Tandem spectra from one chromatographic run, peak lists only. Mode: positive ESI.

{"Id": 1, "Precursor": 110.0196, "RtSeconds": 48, "ms2": [[98.512,100],[110.020,49],[89.507,40],[99.516,16]]}

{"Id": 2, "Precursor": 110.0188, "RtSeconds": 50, "ms2": [[98.513,100],[90.508,45],[90.013,45],[99.514,38],[90.784,13],[90.526,11],[89.505,10],[81.409,7]]}

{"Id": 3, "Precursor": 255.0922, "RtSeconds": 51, "ms2": [[255.095,100],[239.250,15],[175.102,14],[191.071,11],[253.114,11],[231.002,10],[219.213,9],[199.986,7],[195.918,5],[236.937,3]]}

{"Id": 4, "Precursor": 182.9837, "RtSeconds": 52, "ms2": [[141.958,100],[97.970,75],[159.969,28],[182.984,18],[142.961,17],[158.954,9]]}

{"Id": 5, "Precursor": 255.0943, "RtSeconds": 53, "ms2": [[255.097,100],[141.050,24],[239.154,20],[175.122,18],[209.098,14],[173.135,14],[253.141,12],[212.202,4]]}

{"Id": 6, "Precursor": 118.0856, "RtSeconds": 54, "ms2": [[118.085,100],[91.056,9]]}

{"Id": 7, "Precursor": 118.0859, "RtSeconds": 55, "ms2": [[118.086,100],[87.015,27]]}

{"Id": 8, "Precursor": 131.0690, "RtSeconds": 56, "ms2": [[131.071,100],[95.355,5]]}

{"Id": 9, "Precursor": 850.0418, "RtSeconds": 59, "ms2": [[808.014,100],[850.040,31],[236.957,30],[175.119,26],[454.953,20],[322.272,20],[563.972,18],[482.995,17],[530.760,17],[339.163,16],[512.896,15],[809.025,15],[188.133,14],[763.134,14],[825.748,13],[811.911,12],[656.756,8],[201.914,5],[238.281,5],[606.446,5],[808.336,5]]}

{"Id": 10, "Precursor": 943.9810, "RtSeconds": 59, "ms2": [[943.982,100],[495.887,27],[287.854,18],[711.834,17],[236.960,15],[597.896,13],[460.892,13],[799.632,11],[689.932,11],[767.641,9],[457.095,5],[810.947,5],[340.353,5],[413.016,5],[531.727,5],[690.833,5],[886.260,5]]}

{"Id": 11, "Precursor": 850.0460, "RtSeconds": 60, "ms2": [[807.987,100],[808.015,78],[850.039,73],[321.198,38],[228.130,38],[583.985,38],[655.976,31],[243.945,27],[277.027,24],[339.167,24],[808.998,24],[388.976,23],[216.033,21],[655.940,19],[277.175,18],[807.806,18],[400.983,18],[675.986,17],[308.911,15],[833.954,11],[808.345,8],[810.065,8],[789.960,8],[511.411,6],[809.879,6]]}

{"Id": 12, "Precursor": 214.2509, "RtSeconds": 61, "ms2": [[214.254,100],[179.107,23],[145.000,21],[192.968,14],[153.051,14],[197.994,12],[143.991,7],[156.075,5]]}

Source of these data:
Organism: Homo sapiens
Acquired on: maXis
Preparation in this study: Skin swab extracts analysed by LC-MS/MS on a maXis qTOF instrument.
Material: skin swab extract
Data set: skin swabs
Accession: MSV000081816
